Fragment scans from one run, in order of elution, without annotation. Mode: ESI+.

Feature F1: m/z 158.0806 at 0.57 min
mz 158.079 abund 100
mz 132.947 abund 6
mz 131.986 abund 9
mz 130.048 abund 7
mz 125.001 abund 24
mz 118.033 abund 9
mz 116.986 abund 8
mz 113.983 abund 7
mz 112.092 abund 10
mz 112.072 abund 15
mz 84.040 abund 7

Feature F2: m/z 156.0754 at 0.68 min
mz 156.077 abund 100
mz 150.971 abund 8
mz 141.055 abund 17
mz 135.105 abund 8
mz 131.976 abund 10
mz 126.089 abund 4
mz 122.098 abund 7
mz 109.020 abund 5
mz 93.069 abund 7

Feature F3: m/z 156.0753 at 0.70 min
mz 156.074 abund 100
mz 150.970 abund 8
mz 132.955 abund 12
mz 115.965 abund 7
mz 112.073 abund 9
mz 111.984 abund 8
mz 106.992 abund 12
mz 90.947 abund 18
mz 85.026 abund 8
mz 81.067 abund 4

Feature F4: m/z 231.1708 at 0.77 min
mz 231.173 abund 85
mz 229.158 abund 15
mz 225.059 abund 9
mz 225.015 abund 16
mz 223.143 abund 10
mz 215.105 abund 10
mz 214.113 abund 7
mz 213.094 abund 12
mz 212.093 abund 55
mz 207.032 abund 10
mz 205.025 abund 15
mz 197.068 abund 7
mz 192.984 abund 9
mz 186.119 abund 9
mz 186.062 abund 9
mz 185.157 abund 10
mz 185.095 abund 18
mz 184.130 abund 14
mz 184.097 abund 56
mz 168.141 abund 10
mz 167.910 abund 12
mz 139.096 abund 8
mz 138.094 abund 10
mz 114.053 abund 7
mz 87.098 abund 7
mz 86.095 abund 100
mz 86.070 abund 8
mz 81.032 abund 8

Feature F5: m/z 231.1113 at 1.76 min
mz 231.112 abund 100
mz 216.094 abund 2
mz 214.087 abund 48
mz 213.007 abund 4
mz 201.094 abund 4
mz 196.070 abund 3
mz 190.098 abund 6
mz 188.071 abund 15
mz 188.051 abund 9
mz 187.119 abund 5
mz 185.103 abund 7
mz 183.121 abund 5
mz 182.105 abund 4
mz 173.119 abund 4
mz 173.084 abund 4
mz 168.069 abund 7
mz 167.072 abund 9
mz 159.102 abund 6
mz 158.095 abund 38
mz 156.071 abund 4
mz 143.074 abund 10
mz 130.054 abund 4
mz 118.950 abund 4
mz 115.074 abund 4
mz 113.968 abund 5
mz 91.059 abund 6
mz 83.050 abund 5

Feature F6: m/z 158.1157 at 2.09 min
mz 158.118 abund 100
mz 152.997 abund 8
mz 148.974 abund 9
mz 135.048 abund 15
mz 134.984 abund 11
mz 133.978 abund 10
mz 125.000 abund 7
mz 112.957 abund 11
mz 97.099 abund 10
mz 81.070 abund 12
mz 77.011 abund 13

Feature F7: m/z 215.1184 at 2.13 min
mz 215.119 abund 100
mz 195.997 abund 6
mz 188.110 abund 6
mz 174.084 abund 11
mz 169.053 abund 7
mz 168.080 abund 10
mz 84.955 abund 11
mz 84.080 abund 19

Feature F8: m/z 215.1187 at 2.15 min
mz 215.118 abund 100
mz 193.131 abund 8
mz 173.069 abund 11
mz 164.092 abund 7
mz 158.118 abund 5
mz 156.045 abund 6
mz 149.944 abund 4
mz 136.074 abund 7
mz 134.058 abund 6
mz 131.926 abund 3
mz 106.993 abund 7

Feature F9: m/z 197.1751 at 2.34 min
mz 197.174 abund 65
mz 178.087 abund 8
mz 176.009 abund 7
mz 170.074 abund 13
mz 163.045 abund 16
mz 150.970 abund 14
mz 147.040 abund 11
mz 142.955 abund 10
mz 138.969 abund 10
mz 127.107 abund 12
mz 118.992 abund 16
mz 116.980 abund 10
mz 112.088 abund 100
mz 109.034 abund 13
mz 87.095 abund 15
mz 85.028 abund 18

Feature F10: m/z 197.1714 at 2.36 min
mz 179.158 abund 47
mz 151.086 abund 57
mz 150.092 abund 47
mz 132.955 abund 25
mz 113.082 abund 47
mz 112.087 abund 100
mz 108.079 abund 39
mz 86.096 abund 73
mz 85.028 abund 45

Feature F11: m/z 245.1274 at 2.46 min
mz 245.125 abund 100
mz 228.117 abund 20
mz 227.119 abund 20
mz 226.110 abund 7
mz 202.112 abund 6
mz 184.066 abund 7
mz 161.111 abund 9
mz 155.069 abund 14
mz 135.115 abund 8
mz 132.080 abund 13
mz 128.046 abund 10
mz 126.098 abund 8
mz 124.073 abund 13
mz 123.095 abund 6
mz 120.076 abund 10
mz 118.089 abund 15
mz 117.058 abund 6
mz 97.070 abund 8
mz 85.046 abund 10

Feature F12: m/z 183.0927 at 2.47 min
mz 183.091 abund 100
mz 181.073 abund 3
mz 168.073 abund 4
mz 166.061 abund 3
mz 160.056 abund 4
mz 153.071 abund 5
mz 139.978 abund 2
mz 130.963 abund 2
mz 130.044 abund 3
mz 115.053 abund 11
mz 115.033 abund 2
mz 98.973 abund 2

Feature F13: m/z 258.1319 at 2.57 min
mz 258.136 abund 100
mz 241.130 abund 3
mz 240.134 abund 7
mz 237.149 abund 3
mz 227.059 abund 3
mz 223.115 abund 4
mz 222.102 abund 4
mz 218.071 abund 4
mz 214.075 abund 4
mz 212.129 abund 52
mz 211.075 abund 4
mz 209.096 abund 3
mz 194.117 abund 45
mz 181.106 abund 4
mz 171.117 abund 4
mz 169.065 abund 4
mz 163.149 abund 3
mz 155.091 abund 4
mz 152.107 abund 6
mz 149.028 abund 4
mz 144.098 abund 5
mz 130.086 abund 6
mz 130.054 abund 4
mz 128.069 abund 5
mz 126.052 abund 9
mz 113.058 abund 9
mz 86.098 abund 5
mz 83.044 abund 3

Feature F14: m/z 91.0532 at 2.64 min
mz 91.053 abund 100
mz 88.023 abund 11
mz 77.000 abund 11
mz 76.014 abund 14

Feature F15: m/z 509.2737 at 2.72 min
mz 509.274 abund 100
mz 507.257 abund 18
mz 506.719 abund 9
mz 492.253 abund 10
mz 488.257 abund 8
mz 393.196 abund 11
mz 375.202 abund 7
mz 373.151 abund 10
mz 302.205 abund 8
mz 297.121 abund 8
mz 269.153 abund 7
mz 264.116 abund 7
mz 263.087 abund 19
mz 262.182 abund 7
mz 261.034 abund 7
mz 245.140 abund 9
mz 215.138 abund 13
mz 186.097 abund 12
mz 180.085 abund 7
mz 172.113 abund 7
mz 172.039 abund 12
mz 148.064 abund 7
mz 146.098 abund 7
mz 141.011 abund 9
mz 128.062 abund 8
mz 124.990 abund 7
mz 103.059 abund 8
mz 86.093 abund 13

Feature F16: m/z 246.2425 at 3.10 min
mz 246.244 abund 100
mz 227.101 abund 7
mz 218.104 abund 8
mz 191.075 abund 9
mz 144.080 abund 4
mz 127.100 abund 12
mz 121.064 abund 4
mz 110.976 abund 8
mz 88.076 abund 6

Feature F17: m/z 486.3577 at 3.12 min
mz 486.361 abund 100
mz 434.116 abund 6
mz 400.215 abund 6
mz 342.230 abund 6
mz 322.079 abund 6
mz 304.088 abund 5
mz 283.086 abund 6
mz 279.095 abund 6
mz 253.113 abund 5
mz 250.161 abund 6
mz 241.087 abund 8
mz 231.067 abund 6
mz 203.143 abund 8
mz 199.162 abund 6
mz 188.046 abund 6
mz 186.133 abund 7
mz 185.129 abund 10
mz 182.108 abund 6
mz 175.140 abund 6
mz 170.108 abund 8
mz 163.114 abund 8
mz 161.134 abund 7
mz 159.119 abund 8
mz 146.099 abund 6
mz 135.118 abund 11
mz 131.084 abund 5
mz 100.071 abund 8
mz 86.095 abund 5

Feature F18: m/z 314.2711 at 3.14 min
mz 314.268 abund 28
mz 312.212 abund 9
mz 295.254 abund 12
mz 277.217 abund 17
mz 274.131 abund 9
mz 233.191 abund 9
mz 224.204 abund 13
mz 213.065 abund 15
mz 207.065 abund 10
mz 201.169 abund 20
mz 188.097 abund 12
mz 185.062 abund 10
mz 184.135 abund 15
mz 182.131 abund 12
mz 170.159 abund 10
mz 165.126 abund 10
mz 164.110 abund 11
mz 156.138 abund 18
mz 151.984 abund 9
mz 149.060 abund 20
mz 139.070 abund 12
mz 119.048 abund 10
mz 115.132 abund 28
mz 114.129 abund 100
mz 100.113 abund 18
mz 97.063 abund 16
mz 93.079 abund 15
mz 86.095 abund 38

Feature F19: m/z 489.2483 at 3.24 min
mz 489.249 abund 100
mz 456.103 abund 8
mz 419.250 abund 9
mz 397.263 abund 8
mz 374.174 abund 15
mz 373.157 abund 48
mz 339.111 abund 7
mz 329.176 abund 17
mz 329.145 abund 12
mz 318.057 abund 11
mz 302.136 abund 8
mz 276.085 abund 14
mz 260.228 abund 10
mz 247.033 abund 9
mz 232.985 abund 8
mz 229.015 abund 7
mz 213.063 abund 11
mz 208.084 abund 9
mz 202.163 abund 15
mz 183.081 abund 9
mz 173.073 abund 10
mz 173.061 abund 9
mz 163.057 abund 10
mz 157.102 abund 10
mz 145.104 abund 8
mz 121.102 abund 9
mz 117.068 abund 8
mz 116.071 abund 63

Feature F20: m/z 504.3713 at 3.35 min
mz 504.370 abund 31
mz 502.365 abund 3
mz 501.391 abund 3
mz 484.330 abund 3
mz 481.259 abund 3
mz 473.245 abund 2
mz 461.669 abund 2
mz 458.361 abund 5
mz 458.337 abund 3
mz 441.017 abund 2
mz 415.233 abund 3
mz 400.169 abund 3
mz 363.998 abund 2
mz 340.237 abund 3
mz 224.063 abund 4
mz 179.117 abund 3
mz 177.088 abund 2
mz 176.893 abund 3
mz 166.076 abund 3
mz 155.108 abund 2
mz 147.107 abund 4
mz 144.129 abund 4
mz 131.088 abund 7
mz 130.085 abund 100
mz 126.094 abund 3
mz 88.037 abund 3
mz 84.097 abund 5
mz 84.081 abund 11

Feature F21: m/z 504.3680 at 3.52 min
mz 504.370 abund 86
mz 501.376 abund 3
mz 499.283 abund 2
mz 495.172 abund 2
mz 485.294 abund 2
mz 485.253 abund 2
mz 463.209 abund 7
mz 462.246 abund 2
mz 461.196 abund 5
mz 459.369 abund 3
mz 458.362 abund 9
mz 439.325 abund 2
mz 421.059 abund 2
mz 415.087 abund 2
mz 411.094 abund 2
mz 337.107 abund 2
mz 323.265 abund 2
mz 305.039 abund 2
mz 253.198 abund 2
mz 249.040 abund 2
mz 228.065 abund 2
mz 213.155 abund 2
mz 191.138 abund 2
mz 141.069 abund 2
mz 131.089 abund 3
mz 130.085 abund 100
mz 88.041 abund 2
mz 84.081 abund 2

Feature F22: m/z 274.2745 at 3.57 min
mz 274.275 abund 100
mz 252.017 abund 3
mz 248.152 abund 7
mz 233.072 abund 7
mz 219.125 abund 6
mz 179.146 abund 7
mz 178.074 abund 7
mz 171.033 abund 5
mz 161.995 abund 3
mz 106.085 abund 12
mz 95.091 abund 7
mz 88.075 abund 12

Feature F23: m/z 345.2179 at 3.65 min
mz 345.218 abund 100
mz 328.248 abund 11
mz 299.210 abund 9
mz 287.203 abund 10
mz 285.201 abund 68
mz 284.229 abund 10
mz 284.196 abund 12
mz 266.185 abund 10
mz 220.080 abund 9
mz 216.064 abund 25
mz 200.096 abund 11
mz 199.085 abund 21
mz 188.032 abund 9
mz 187.081 abund 13
mz 186.065 abund 9
mz 185.054 abund 12
mz 184.076 abund 30
mz 183.067 abund 14
mz 172.030 abund 9
mz 170.059 abund 11
mz 161.071 abund 8
mz 147.055 abund 19
mz 146.059 abund 47
mz 142.067 abund 11
mz 130.068 abund 14
mz 116.053 abund 13
mz 83.084 abund 11
mz 77.002 abund 8

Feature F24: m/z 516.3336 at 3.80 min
mz 516.332 abund 100
mz 499.308 abund 5
mz 498.326 abund 11
mz 480.309 abund 3
mz 454.329 abund 4
mz 433.173 abund 2
mz 406.298 abund 2
mz 367.173 abund 2
mz 363.276 abund 2
mz 352.230 abund 2
mz 328.186 abund 2
mz 307.233 abund 3
mz 299.201 abund 3
mz 243.136 abund 4
mz 218.135 abund 3
mz 213.171 abund 2
mz 195.168 abund 3
mz 180.098 abund 3
mz 168.079 abund 2
mz 159.130 abund 3
mz 151.119 abund 2
mz 137.079 abund 2
mz 128.069 abund 5
mz 126.095 abund 2
mz 117.071 abund 3
mz 115.057 abund 3
mz 110.059 abund 5
mz 86.064 abund 2

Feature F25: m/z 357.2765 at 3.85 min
mz 357.279 abund 100
mz 355.262 abund 17
mz 339.363 abund 7
mz 339.265 abund 14
mz 331.216 abund 6
mz 310.766 abund 6
mz 305.156 abund 8
mz 265.203 abund 5
mz 263.200 abund 8
mz 261.183 abund 13
mz 247.173 abund 7
mz 243.213 abund 7
mz 243.148 abund 8
mz 235.167 abund 10
mz 233.155 abund 8
mz 229.198 abund 9
mz 221.152 abund 11
mz 215.175 abund 10
mz 177.128 abund 5
mz 161.098 abund 9
mz 133.100 abund 6
mz 123.081 abund 12
mz 121.099 abund 12
mz 120.093 abund 5
mz 119.082 abund 11
mz 95.083 abund 13
mz 93.067 abund 7
mz 81.068 abund 7

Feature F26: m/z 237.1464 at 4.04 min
mz 237.148 abund 100
mz 231.097 abund 6
mz 219.747 abund 11
mz 217.094 abund 7
mz 203.064 abund 5
mz 178.054 abund 8
mz 93.067 abund 9

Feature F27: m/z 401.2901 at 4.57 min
mz 401.290 abund 100
mz 399.320 abund 10
mz 399.290 abund 5
mz 381.303 abund 10
mz 371.198 abund 11
mz 297.142 abund 11
mz 287.778 abund 10
mz 287.058 abund 9
mz 244.189 abund 12
mz 213.162 abund 7
mz 170.059 abund 10
mz 169.095 abund 11
mz 149.095 abund 8
mz 125.015 abund 13

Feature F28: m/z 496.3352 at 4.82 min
mz 496.341 abund 80
mz 479.345 abund 5
mz 478.320 abund 5
mz 459.352 abund 5
mz 457.334 abund 6
mz 440.338 abund 6
mz 439.325 abund 8
mz 419.272 abund 4
mz 411.326 abund 12
mz 388.271 abund 5
mz 339.215 abund 4
mz 313.270 abund 8
mz 253.109 abund 5
mz 229.195 abund 6
mz 204.091 abund 5
mz 184.073 abund 100
mz 184.040 abund 6
mz 160.122 abund 5
mz 145.027 abund 4
mz 130.074 abund 6
mz 124.996 abund 11
mz 107.084 abund 5
mz 105.113 abund 9
mz 104.107 abund 39
mz 104.090 abund 5
mz 86.097 abund 14
mz 83.051 abund 6
mz 81.071 abund 4

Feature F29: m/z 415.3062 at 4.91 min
mz 415.309 abund 100
mz 413.309 abund 4
mz 399.321 abund 11
mz 398.299 abund 5
mz 397.319 abund 11
mz 382.293 abund 4
mz 373.275 abund 5
mz 363.998 abund 6
mz 353.847 abund 7
mz 261.229 abund 5
mz 201.171 abund 7
mz 151.155 abund 6
mz 145.064 abund 7
mz 83.051 abund 6

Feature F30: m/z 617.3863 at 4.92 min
mz 617.390 abund 100
mz 576.340 abund 6
mz 574.093 abund 6
mz 571.222 abund 4
mz 541.778 abund 5
mz 525.329 abund 5
mz 519.242 abund 5
mz 505.758 abund 3
mz 393.174 abund 4
mz 373.289 abund 5
mz 348.255 abund 3
mz 345.261 abund 4
mz 345.228 abund 4
mz 338.935 abund 4
mz 334.957 abund 3
mz 317.703 abund 6
mz 277.087 abund 18
mz 248.146 abund 7
mz 245.231 abund 4
mz 231.111 abund 4
mz 230.891 abund 4
mz 229.006 abund 4
mz 223.936 abund 4
mz 185.048 abund 4
mz 170.972 abund 5
mz 166.996 abund 5
mz 116.070 abund 5
mz 111.050 abund 5

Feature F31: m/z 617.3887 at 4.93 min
mz 617.388 abund 100
mz 570.465 abund 6
mz 557.996 abund 5
mz 542.025 abund 6
mz 540.024 abund 6
mz 455.278 abund 6
mz 442.397 abund 5
mz 425.164 abund 6
mz 402.144 abund 7
mz 393.971 abund 5
mz 387.263 abund 7
mz 334.986 abund 5
mz 318.245 abund 7
mz 305.206 abund 5
mz 282.285 abund 6
mz 277.090 abund 18
mz 264.123 abund 6
mz 259.200 abund 5
mz 251.266 abund 7
mz 242.101 abund 7
mz 187.147 abund 7
mz 186.076 abund 6
mz 184.047 abund 10
mz 166.954 abund 6
mz 153.164 abund 7
mz 128.072 abund 7
mz 120.084 abund 10
mz 83.086 abund 7

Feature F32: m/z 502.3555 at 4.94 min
mz 502.354 abund 100
mz 499.369 abund 2
mz 499.135 abund 1
mz 487.341 abund 1
mz 485.336 abund 1
mz 484.338 abund 2
mz 453.140 abund 1
mz 391.174 abund 1
mz 378.988 abund 1
mz 327.292 abund 1
mz 283.219 abund 1
mz 239.234 abund 1
mz 235.182 abund 1
mz 214.216 abund 1
mz 193.170 abund 1
mz 185.134 abund 1
mz 171.115 abund 1
mz 161.130 abund 1
mz 159.085 abund 1
mz 157.095 abund 1
mz 147.115 abund 1
mz 134.111 abund 1
mz 133.105 abund 2
mz 128.067 abund 1
mz 127.085 abund 1
mz 125.061 abund 1
mz 93.068 abund 2
mz 81.069 abund 1

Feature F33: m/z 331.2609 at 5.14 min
mz 331.261 abund 100
mz 307.712 abund 15
mz 292.049 abund 13
mz 291.279 abund 13
mz 175.146 abund 10
mz 163.140 abund 8

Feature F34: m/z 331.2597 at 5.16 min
mz 331.260 abund 100
mz 324.984 abund 4
mz 290.002 abund 9
mz 270.085 abund 6
mz 266.986 abund 7
mz 220.047 abund 6
mz 189.980 abund 11
mz 176.107 abund 6
mz 163.133 abund 11
mz 135.122 abund 6
mz 129.101 abund 5
mz 91.053 abund 13
mz 83.083 abund 9

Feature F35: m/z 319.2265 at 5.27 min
mz 319.223 abund 100
mz 317.202 abund 3
mz 313.263 abund 3
mz 309.664 abund 5
mz 299.273 abund 4
mz 283.232 abund 4
mz 273.230 abund 4
mz 265.256 abund 5
mz 258.013 abund 3
mz 247.169 abund 4
mz 239.242 abund 4
mz 234.153 abund 5
mz 231.133 abund 3
mz 218.051 abund 4
mz 208.978 abund 3
mz 205.158 abund 3

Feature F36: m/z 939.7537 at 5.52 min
mz 643.478 abund 1
mz 642.504 abund 1
mz 641.493 abund 5
mz 640.491 abund 29
mz 639.487 abund 91
mz 639.376 abund 2
mz 377.251 abund 2
mz 376.253 abund 3
mz 375.242 abund 39
mz 361.222 abund 3
mz 359.250 abund 2
mz 358.341 abund 1
mz 358.234 abund 17
mz 357.231 abund 100
mz 346.245 abund 1
mz 345.237 abund 13
mz 341.230 abund 3
mz 340.223 abund 15
mz 339.220 abund 98
mz 322.216 abund 4
mz 321.212 abund 21
mz 241.113 abund 1

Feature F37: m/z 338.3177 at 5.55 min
mz 338.321 abund 79
mz 336.309 abund 8
mz 336.232 abund 4
mz 311.308 abund 4
mz 310.318 abund 11
mz 297.279 abund 3
mz 269.303 abund 13
mz 268.302 abund 100
mz 268.222 abund 7
mz 263.073 abund 6
mz 247.100 abund 5
mz 245.222 abund 8
mz 238.955 abund 5
mz 233.196 abund 5
mz 111.079 abund 7
mz 83.975 abund 5
mz 76.039 abund 4

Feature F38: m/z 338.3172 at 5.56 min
mz 338.317 abund 100
mz 336.291 abund 1
mz 336.259 abund 1
mz 327.177 abund 1
mz 317.243 abund 1
mz 310.326 abund 2
mz 302.086 abund 1
mz 297.158 abund 1
mz 296.294 abund 1
mz 292.270 abund 1
mz 282.131 abund 1
mz 270.155 abund 1
mz 269.303 abund 8
mz 268.300 abund 26
mz 263.248 abund 1
mz 262.233 abund 1
mz 254.282 abund 2
mz 251.133 abund 1
mz 240.117 abund 1
mz 221.154 abund 1
mz 215.074 abund 1
mz 211.074 abund 1
mz 178.171 abund 1
mz 140.982 abund 1
mz 140.105 abund 1
mz 123.120 abund 1
mz 97.100 abund 1
mz 88.950 abund 1

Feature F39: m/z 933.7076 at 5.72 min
mz 639.449 abund 3
mz 638.465 abund 2
mz 637.437 abund 2
mz 636.455 abund 27
mz 635.454 abund 51
mz 447.188 abund 2
mz 374.229 abund 16
mz 373.224 abund 66
mz 370.726 abund 2
mz 357.228 abund 5
mz 356.225 abund 8
mz 355.217 abund 100
mz 353.172 abund 2
mz 344.230 abund 3
mz 343.226 abund 11
mz 341.205 abund 2
mz 339.301 abund 5
mz 338.213 abund 4
mz 337.203 abund 21
mz 337.111 abund 2
mz 314.097 abund 2
mz 263.156 abund 3
mz 253.115 abund 2
mz 237.136 abund 3
mz 199.073 abund 2
mz 167.040 abund 2
mz 159.029 abund 2
mz 125.097 abund 2

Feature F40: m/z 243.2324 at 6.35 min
mz 243.235 abund 100
mz 223.203 abund 8
mz 205.192 abund 5
mz 203.161 abund 5
mz 203.087 abund 6
mz 202.878 abund 8
mz 187.171 abund 16
mz 185.152 abund 8
mz 173.148 abund 7
mz 167.147 abund 8
mz 163.134 abund 6
mz 160.999 abund 5
mz 135.109 abund 11
mz 123.115 abund 8
mz 118.936 abund 8
mz 116.985 abund 7
mz 97.992 abund 5
mz 85.100 abund 6
mz 75.050 abund 10

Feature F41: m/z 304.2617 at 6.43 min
mz 304.263 abund 100
mz 295.931 abund 6
mz 287.233 abund 6
mz 286.120 abund 6
mz 286.047 abund 5
mz 261.105 abund 4
mz 243.225 abund 6
mz 243.193 abund 6
mz 240.999 abund 4
mz 235.165 abund 16
mz 231.179 abund 9
mz 221.147 abund 6
mz 209.156 abund 7
mz 205.193 abund 9
mz 203.146 abund 4
mz 191.966 abund 4
mz 189.138 abund 8
mz 179.104 abund 6
mz 147.115 abund 6
mz 147.084 abund 7
mz 128.058 abund 6
mz 125.130 abund 6
mz 123.118 abund 12
mz 110.104 abund 5
mz 79.055 abund 4

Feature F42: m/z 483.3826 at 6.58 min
mz 483.388 abund 100
mz 481.327 abund 8
mz 481.271 abund 6
mz 480.414 abund 16
mz 466.398 abund 6
mz 453.373 abund 11
mz 400.780 abund 6
mz 393.229 abund 7
mz 379.327 abund 10
mz 353.238 abund 6
mz 325.182 abund 6
mz 295.112 abund 6
mz 267.002 abund 9
mz 253.104 abund 7
mz 220.129 abund 13
mz 211.873 abund 6
mz 211.073 abund 10
mz 207.120 abund 9
mz 206.115 abund 34
mz 194.119 abund 19
mz 189.006 abund 9
mz 181.089 abund 7
mz 173.089 abund 6
mz 166.053 abund 7
mz 148.107 abund 10
mz 132.074 abund 5
mz 131.082 abund 7
mz 85.027 abund 7

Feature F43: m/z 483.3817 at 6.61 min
mz 483.381 abund 100
mz 481.425 abund 6
mz 481.358 abund 28
mz 481.312 abund 4
mz 480.399 abund 4
mz 474.376 abund 7
mz 463.443 abund 4
mz 463.308 abund 3
mz 453.368 abund 5
mz 451.331 abund 8
mz 387.299 abund 10
mz 379.250 abund 3
mz 370.279 abund 5
mz 261.147 abund 6
mz 231.197 abund 8
mz 220.136 abund 6
mz 206.112 abund 9
mz 204.933 abund 7
mz 194.116 abund 9
mz 190.919 abund 6
mz 173.025 abund 4
mz 162.022 abund 18
mz 160.120 abund 7
mz 155.990 abund 4
mz 155.119 abund 7
mz 98.103 abund 5

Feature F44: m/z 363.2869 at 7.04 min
mz 363.285 abund 100
mz 339.217 abund 6
mz 231.101 abund 5
mz 217.124 abund 4
mz 213.053 abund 6

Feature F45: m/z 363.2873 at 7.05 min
mz 363.289 abund 100
mz 304.101 abund 3
mz 287.142 abund 5
mz 279.153 abund 5

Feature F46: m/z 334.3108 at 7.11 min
mz 334.313 abund 100
mz 332.286 abund 11
mz 293.260 abund 8
mz 280.114 abund 5
mz 262.218 abund 5
mz 154.125 abund 9
mz 109.059 abund 11
mz 98.061 abund 11
mz 97.073 abund 8

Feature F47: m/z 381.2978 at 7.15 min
mz 381.300 abund 100
mz 379.222 abund 4
mz 379.167 abund 6
mz 357.217 abund 5
mz 345.349 abund 5
mz 339.183 abund 18
mz 337.168 abund 6
mz 282.279 abund 4
mz 281.103 abund 3
mz 274.106 abund 3
mz 269.148 abund 3
mz 245.187 abund 3
mz 245.078 abund 3
mz 242.848 abund 3
mz 227.058 abund 7
mz 223.101 abund 5
mz 212.096 abund 3
mz 210.101 abund 5
mz 200.982 abund 4
mz 196.984 abund 3
mz 189.005 abund 10
mz 185.039 abund 3
mz 181.083 abund 5
mz 157.017 abund 4
mz 146.993 abund 3
mz 139.040 abund 5
mz 125.140 abund 4
mz 95.051 abund 4

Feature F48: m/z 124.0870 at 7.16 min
mz 124.086 abund 100
mz 115.965 abund 8

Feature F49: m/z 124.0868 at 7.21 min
mz 124.086 abund 100
mz 116.966 abund 5

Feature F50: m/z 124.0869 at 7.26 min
mz 124.090 abund 100
mz 107.059 abund 11
mz 84.045 abund 13
mz 82.070 abund 6

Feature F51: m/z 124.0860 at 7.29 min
mz 124.086 abund 100
mz 80.049 abund 6

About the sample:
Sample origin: Homo sapiens
MS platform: maXis
Method: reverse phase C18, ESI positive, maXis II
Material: feces
Clinical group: healthy
Extract: methanol-water (1:1)
Project: twin study
